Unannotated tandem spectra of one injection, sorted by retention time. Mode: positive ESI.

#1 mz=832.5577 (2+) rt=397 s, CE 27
87.043 3
89.059 11
95.733 2
133.085 13
173.497 3
177.111 4
184.072 55
185.076 6
227.199 100
228.202 2
255.231 3
287.147 2
375.200 2
408.974 2
513.476 2
832.564 5
1378.623 2
1455.332 2

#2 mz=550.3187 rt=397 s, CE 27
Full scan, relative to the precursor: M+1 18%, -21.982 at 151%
184.072 1
220.934 1
238.117 1
242.079 1
265.728 1
273.094 1
288.920 1
401.227 1
402.231 2
408.707 1
550.319 100

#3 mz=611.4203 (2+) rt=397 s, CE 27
89.059 15
99.043 8
133.085 18
158.097 5
171.137 92
172.140 5
173.496 21
173.505 18
184.559 6
195.455 6
199.168 78
227.199 70
255.230 100
338.275 6
406.438 6
406.498 8
611.421 9
905.363 6

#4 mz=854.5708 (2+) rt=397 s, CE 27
87.044 3
89.059 13
92.472 3
95.086 3
133.085 10
173.494 5
173.503 18
177.111 4
184.072 3
199.168 5
227.199 100
228.202 5
255.230 4
271.226 3
406.031 3
654.646 3
1109.969 3
1546.228 3

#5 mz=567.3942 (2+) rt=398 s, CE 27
87.044 3
89.059 6
95.085 3
99.044 2
133.085 6
158.963 3
171.137 4
173.503 3
199.168 91
200.171 4
226.950 18
227.199 100
228.203 3
255.230 4

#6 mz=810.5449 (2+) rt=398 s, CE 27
87.043 2
89.059 10
95.085 2
133.085 12
173.500 11
177.111 2
184.072 9
199.168 3
227.199 100
228.203 4
243.121 2
255.231 3
287.147 2
331.173 2

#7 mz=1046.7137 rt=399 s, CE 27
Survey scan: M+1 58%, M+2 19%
87.044 3
89.059 8
95.942 3
99.043 3
104.144 3
126.886 3
133.085 8
154.859 3
155.069 3
157.189 3
159.183 3
227.199 5
311.292 100
329.834 3
407.359 4
411.668 3
712.807 3
871.846 3

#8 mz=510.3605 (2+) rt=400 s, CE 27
87.044 4
89.059 12
99.044 4
111.044 3
133.085 16
155.069 4
173.080 3
173.501 4
177.111 4
283.173 2
311.292 100
312.296 6
369.335 3
675.376 5

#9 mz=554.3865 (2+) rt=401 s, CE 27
87.044 3
89.059 11
111.043 3
117.090 3
133.085 16
155.069 4
173.502 10
177.111 4
184.072 16
185.076 7
186.077 4
256.261 5
311.292 100
311.313 3
312.297 7
325.271 3
355.066 3
763.428 2

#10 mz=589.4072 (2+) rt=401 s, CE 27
87.043 6
89.059 11
117.170 3
129.054 3
133.085 13
155.069 5
171.137 100
173.500 38
177.111 4
199.168 95
227.199 88
228.202 6
255.230 99
405.407 4
413.316 5
414.320 22
526.373 10
841.391 4

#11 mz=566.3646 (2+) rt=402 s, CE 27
173.494 1
173.503 2
226.950 4
548.353 1
566.364 100

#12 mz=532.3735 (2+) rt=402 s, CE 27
87.044 4
89.059 10
95.085 2
99.043 3
133.085 15
133.101 4
155.069 3
173.502 4
177.111 5
311.292 100
312.296 6
358.306 2
532.367 3
719.401 4

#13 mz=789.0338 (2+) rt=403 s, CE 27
87.044 3
89.059 10
133.085 11
173.502 5
177.111 3
184.072 28
199.168 3
227.199 100
228.202 12
255.230 4

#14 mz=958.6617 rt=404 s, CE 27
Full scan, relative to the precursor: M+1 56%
89.059 7
99.044 3
133.085 7
311.292 100

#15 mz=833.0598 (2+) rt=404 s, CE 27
87.043 3
89.059 11
133.085 12
173.503 4
177.111 4
184.072 24
185.075 2
199.168 5
227.199 100
228.202 10
255.230 6
288.920 2

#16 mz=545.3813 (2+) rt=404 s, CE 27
89.059 5
95.085 4
133.085 6
133.100 16
134.104 7
153.091 2
171.101 2
171.137 3
173.499 6
199.168 100
200.172 3
227.199 96
228.203 4
255.231 3
336.288 3
414.321 2
415.319 5
527.371 5

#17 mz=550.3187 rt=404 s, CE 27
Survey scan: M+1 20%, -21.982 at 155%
75.901 1
116.149 1
125.027 1
157.128 1
200.881 1
288.920 1
401.229 1
402.230 2
405.799 1
405.897 1
550.319 100

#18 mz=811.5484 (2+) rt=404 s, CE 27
87.043 3
89.059 12
133.085 11
173.496 4
173.505 5
177.111 3
227.199 100
228.203 27
255.231 4

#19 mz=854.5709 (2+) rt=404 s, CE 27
89.059 10
133.085 12
134.375 5
173.504 9
184.073 8
199.168 7
207.593 5
220.358 5
227.199 100
228.203 11
255.230 8
259.387 5
409.351 8
420.845 5
735.835 5
929.035 7
979.342 5
1187.312 6

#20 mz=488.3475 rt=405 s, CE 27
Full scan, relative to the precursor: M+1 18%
81.069 2
85.101 2
87.043 5
89.059 16
95.085 3
99.043 4
109.100 2
111.043 3
133.085 14
155.069 3
177.111 4
207.100 4
216.921 4
226.950 2
311.271 2
311.292 100
311.313 3
312.296 5

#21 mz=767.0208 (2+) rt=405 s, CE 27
87.043 2
89.059 11
95.085 2
133.085 10
173.502 5
177.111 3
199.168 3
227.199 100
228.203 11
243.121 2

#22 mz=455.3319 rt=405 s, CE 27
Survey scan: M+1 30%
455.257 1
455.331 100
455.391 1
455.406 1

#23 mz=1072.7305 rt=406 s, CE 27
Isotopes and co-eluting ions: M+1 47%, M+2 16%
131.029 3
171.137 4
199.168 100
227.199 94
408.175 4
408.204 3
620.135 3
795.807 3
979.456 3

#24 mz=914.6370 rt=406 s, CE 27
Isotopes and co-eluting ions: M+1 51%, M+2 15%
87.043 2
89.059 6
99.044 3
133.085 6
155.069 2
311.292 100

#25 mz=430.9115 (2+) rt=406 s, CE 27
90.976 40
120.080 3
158.963 84
166.085 4
166.913 2
173.497 14
173.507 6
173.779 2
226.950 100
294.876 3
339.343 8
361.025 2
611.497 2

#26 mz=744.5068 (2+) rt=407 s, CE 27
87.043 4
89.059 9
95.085 3
133.085 13
173.502 5
177.111 5
184.072 5
227.199 100
228.202 6
287.146 2
331.173 2
446.741 2
603.528 2
744.514 3

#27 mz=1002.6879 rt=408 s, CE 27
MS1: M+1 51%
89.059 8
99.044 3
111.044 2
123.044 2
133.085 7
311.292 100
311.313 2
407.337 3
491.208 2
561.561 2
573.303 2
625.366 3
879.899 2

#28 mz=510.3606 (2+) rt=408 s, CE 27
87.043 3
89.059 12
99.043 3
133.085 14
155.069 5
173.497 4
177.111 5
311.292 100
312.296 6
369.334 5
675.376 6

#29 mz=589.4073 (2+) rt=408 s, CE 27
89.060 8
133.085 12
171.137 91
173.497 52
173.506 14
199.168 73
227.199 77
255.230 100
405.868 10
405.904 8
405.971 8
414.320 38
438.273 8
446.835 8
521.376 10
526.374 11
591.762 9
859.862 8

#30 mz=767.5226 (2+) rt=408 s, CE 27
87.044 3
89.059 12
133.085 11
173.499 3
177.111 2
199.168 3
227.199 100
228.203 24
229.205 3
255.230 3

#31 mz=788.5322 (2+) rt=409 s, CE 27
89.059 11
95.085 2
133.085 12
173.501 6
177.111 3
184.072 30
199.168 4
227.199 100
228.202 5
255.231 4
788.532 3

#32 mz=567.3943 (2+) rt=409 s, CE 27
89.059 10
95.085 5
133.085 12
133.100 6
155.069 4
158.963 5
171.137 94
173.503 13
177.111 4
197.132 4
199.168 69
226.950 50
227.199 83
255.230 100
256.233 4
269.078 5
301.105 6
576.753 4

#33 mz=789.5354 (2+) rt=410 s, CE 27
87.043 3
89.059 10
133.085 12
173.500 5
177.111 3
184.072 18
185.075 3
199.168 5
227.199 100
228.202 27
255.230 4
789.538 3

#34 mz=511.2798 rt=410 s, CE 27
89.059 8
133.085 8
142.938 100
177.111 3
311.292 11
312.296 6

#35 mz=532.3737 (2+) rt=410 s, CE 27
87.044 3
89.059 12
133.085 14
133.100 8
137.059 4
155.069 4
173.501 21
177.111 6
311.292 100
312.295 6
316.988 3
358.306 10
396.820 4
532.367 9
680.109 3
711.130 4
809.416 4
1064.785 3

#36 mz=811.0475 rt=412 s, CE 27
87.043 4
89.059 14
109.100 2
133.085 9
146.981 3
155.069 2
177.111 3
184.072 12
199.168 6
227.199 100
228.202 9
255.230 4
283.261 3
627.456 10
751.452 2

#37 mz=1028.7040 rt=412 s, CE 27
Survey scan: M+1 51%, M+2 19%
89.059 3
110.061 2
199.168 100
227.199 99
255.230 3
407.705 3
564.682 2
933.718 2

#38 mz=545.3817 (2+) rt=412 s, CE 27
133.085 13
133.100 52
134.104 28
171.101 9
171.137 87
173.495 11
173.505 15
199.168 87
227.126 14
227.199 100
245.137 10
255.230 97
336.287 10
340.290 19
415.314 19
486.264 17
510.383 24
527.367 12

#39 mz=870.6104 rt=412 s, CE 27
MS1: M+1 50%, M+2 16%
89.059 6
99.044 2
133.085 5
311.292 100

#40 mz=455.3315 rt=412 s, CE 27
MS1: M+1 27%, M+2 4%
455.257 1
455.271 1
455.331 100
455.391 1
455.407 1

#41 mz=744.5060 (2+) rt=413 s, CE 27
89.059 9
133.085 11
173.501 2
177.111 3
184.072 3
199.168 3
227.199 100
228.202 5
255.230 2

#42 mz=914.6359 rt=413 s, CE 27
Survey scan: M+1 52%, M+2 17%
87.043 2
89.059 7
133.085 7
311.292 100

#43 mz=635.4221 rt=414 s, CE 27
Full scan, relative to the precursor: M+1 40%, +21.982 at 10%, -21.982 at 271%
148.829 1
148.839 2
148.848 2
148.858 1
158.963 2
217.080 2
226.950 7
227.199 3
269.110 2
323.194 2
339.188 11
341.204 12
357.199 2
463.314 4
535.335 2
617.411 16
617.466 2
635.421 100

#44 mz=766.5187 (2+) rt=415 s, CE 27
89.059 10
133.085 11
173.500 6
177.111 3
199.168 5
227.199 100
228.202 6
255.230 5
287.147 3

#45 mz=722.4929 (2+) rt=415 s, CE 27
89.059 8
95.085 2
133.085 10
173.497 2
177.111 3
227.199 100
228.203 5
243.121 2
255.230 3
287.147 2
331.173 2
375.199 2

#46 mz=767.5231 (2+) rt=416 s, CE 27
87.043 3
89.059 11
133.085 14
173.494 2
173.503 7
177.111 4
199.168 6
227.199 100
228.202 26
255.230 4
256.234 2

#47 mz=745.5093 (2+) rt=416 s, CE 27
87.043 3
89.059 12
95.085 3
109.100 2
133.085 11
137.059 2
173.498 2
177.111 3
184.072 3
199.168 4
227.199 100
228.202 30
229.205 2
255.230 3
287.147 2

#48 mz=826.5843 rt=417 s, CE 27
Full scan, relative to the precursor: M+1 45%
89.059 5
99.044 3
133.085 5
155.069 3
184.072 2
311.292 100

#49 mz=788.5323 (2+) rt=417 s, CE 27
87.043 3
89.059 13
109.101 3
133.085 15
171.137 5
173.500 10
177.111 5
184.072 100
185.076 4
199.168 8
227.199 97
228.202 4
243.120 2
255.230 8
283.262 2
407.811 2
770.526 3
788.531 12

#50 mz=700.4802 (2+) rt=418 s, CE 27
89.059 7
95.085 3
133.085 10
155.069 2
173.500 6
177.111 4
227.199 100
228.203 7
243.121 3
255.230 3
287.147 2
308.293 3
375.199 2

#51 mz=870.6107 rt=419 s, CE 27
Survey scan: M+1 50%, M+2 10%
89.059 6
99.043 3
111.043 2
133.085 6
155.069 2
184.072 3
311.292 100

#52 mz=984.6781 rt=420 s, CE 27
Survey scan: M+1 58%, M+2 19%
111.043 2
133.100 3
171.137 4
199.168 100
227.199 99
255.229 8
259.167 9
801.545 3

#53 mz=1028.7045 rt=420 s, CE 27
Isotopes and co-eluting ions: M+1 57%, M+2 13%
111.043 4
115.023 4
153.153 4
171.137 76
199.168 74
227.199 92
255.230 100
349.940 5
357.258 6
406.933 4
406.967 8
406.994 5
422.028 5

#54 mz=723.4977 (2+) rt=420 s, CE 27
89.059 10
95.085 3
109.100 2
129.065 4
133.085 12
147.075 3
177.111 3
199.168 4
227.199 100
228.202 29
255.231 4
279.230 2
287.148 2

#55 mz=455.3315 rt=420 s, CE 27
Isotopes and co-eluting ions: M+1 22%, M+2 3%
455.257 1
455.271 1
455.331 100
455.391 1
455.406 1

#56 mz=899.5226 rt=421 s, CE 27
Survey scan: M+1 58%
99.945 4
99.950 1
621.333 1
899.522 100

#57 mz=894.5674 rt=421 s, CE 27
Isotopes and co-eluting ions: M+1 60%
165.054 15
219.173 8
221.116 16
267.121 17
323.183 7
415.172 49
431.167 100
433.183 6
471.235 28
487.230 55
527.297 26
543.292 45
579.219 65
597.229 31
599.354 12
635.281 31
691.344 25
747.406 16

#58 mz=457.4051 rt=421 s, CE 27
85.028 20
86.031 3
88.075 2
102.091 3
227.199 9
228.203 9
228.231 100
229.234 99
246.241 4
247.245 4
255.230 69
256.234 93
256.262 9
257.265 13
345.159 4
398.333 4
401.222 20
457.406 37

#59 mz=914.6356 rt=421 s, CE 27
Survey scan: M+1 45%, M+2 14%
87.043 3
89.059 5
99.043 3
133.085 8
155.069 2
311.272 3
311.292 100
407.193 2

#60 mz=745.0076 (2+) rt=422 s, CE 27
87.044 3
89.059 11
133.085 11
173.503 4
177.111 4
199.168 7
227.199 100
228.202 12
255.230 7

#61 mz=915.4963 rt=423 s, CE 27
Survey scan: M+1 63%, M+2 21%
103.071 2
109.067 2
111.043 2
155.156 2
311.292 22
312.296 18
333.958 2
382.339 2
406.295 2
406.325 2
406.352 2
414.114 2
535.005 2
600.164 2
840.533 2
892.193 2
915.496 100

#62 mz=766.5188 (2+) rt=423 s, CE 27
87.043 4
89.059 14
133.085 13
171.137 7
173.497 10
173.506 4
177.111 4
184.072 2
199.168 9
227.199 100
228.202 5
243.121 2
255.230 9
283.261 8
405.909 2
405.936 2

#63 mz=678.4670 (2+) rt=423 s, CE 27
87.044 2
89.059 8
95.085 2
111.043 2
133.085 9
173.498 3
177.111 3
184.072 4
199.095 2
199.168 2
227.199 100
228.202 5
243.121 2
255.231 3
331.174 2

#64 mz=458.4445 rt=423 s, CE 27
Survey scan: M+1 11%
85.028 3
227.200 1
228.203 3
228.231 17
229.206 1
229.234 23
230.237 11
247.245 1
255.230 8
256.234 18
256.261 1
257.237 13
257.265 2
258.268 2
346.163 1
401.222 2
402.224 9
458.445 100

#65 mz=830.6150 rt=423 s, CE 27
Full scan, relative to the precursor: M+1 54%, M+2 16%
86.096 2
89.059 13
133.085 11
148.842 3
177.111 2
184.072 57
311.292 100

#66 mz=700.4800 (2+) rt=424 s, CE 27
89.059 8
95.085 3
109.101 2
133.085 10
177.111 3
199.168 3
227.199 100
228.202 6
255.230 4
287.147 2
331.173 2

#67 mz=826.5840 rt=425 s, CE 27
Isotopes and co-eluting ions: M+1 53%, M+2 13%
89.059 4
99.043 3
133.085 5
155.069 3
184.072 2
311.292 100

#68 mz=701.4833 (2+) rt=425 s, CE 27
89.059 10
95.085 2
133.085 11
155.069 2
173.499 8
177.111 4
184.072 2
199.168 4
227.199 100
228.202 29
229.205 3
243.121 2
255.230 5

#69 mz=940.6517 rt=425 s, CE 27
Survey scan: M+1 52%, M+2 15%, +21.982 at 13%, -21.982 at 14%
81.069 5
95.085 6
109.101 4
111.044 2
121.101 2
155.069 2
199.168 99
227.199 100
335.256 72
337.271 83
409.198 2
456.438 3

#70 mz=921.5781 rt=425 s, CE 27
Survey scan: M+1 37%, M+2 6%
132.978 9
133.894 10
150.843 11
170.118 11
183.208 11
316.216 12
323.157 16
335.256 100
406.324 13
406.360 15
661.332 38
746.897 11
775.200 11
851.266 12

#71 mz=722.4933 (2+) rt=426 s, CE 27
87.044 3
89.059 9
95.085 2
133.085 10
173.501 3
177.111 4
199.168 5
227.199 100
228.202 5
255.230 6
283.262 3
287.148 2
654.344 2

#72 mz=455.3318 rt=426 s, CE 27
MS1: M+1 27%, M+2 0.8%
455.256 1
455.331 100
455.406 1

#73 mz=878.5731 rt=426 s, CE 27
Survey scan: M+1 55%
149.059 3
163.111 2
219.173 6
267.121 2
415.173 100
471.235 73
527.297 83
563.224 34
581.235 14
583.360 12
619.287 22
637.298 3
675.349 19
731.411 17
787.475 2

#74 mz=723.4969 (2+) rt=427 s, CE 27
87.043 3
89.059 14
95.085 3
109.100 3
129.065 8
130.049 3
133.085 14
147.075 5
173.495 4
173.504 7
177.111 3
199.168 7
227.199 100
228.203 32
229.205 2
255.230 8
277.214 4
279.231 2

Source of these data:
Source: Helicoverpa armigera
Acquired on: Thermo Fusion Tribrid Orbitrap
Time: mid response (12-24 h)
Medium: artificial diet
Treatment: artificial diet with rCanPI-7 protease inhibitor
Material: whole larvae
Method: positive mode
Run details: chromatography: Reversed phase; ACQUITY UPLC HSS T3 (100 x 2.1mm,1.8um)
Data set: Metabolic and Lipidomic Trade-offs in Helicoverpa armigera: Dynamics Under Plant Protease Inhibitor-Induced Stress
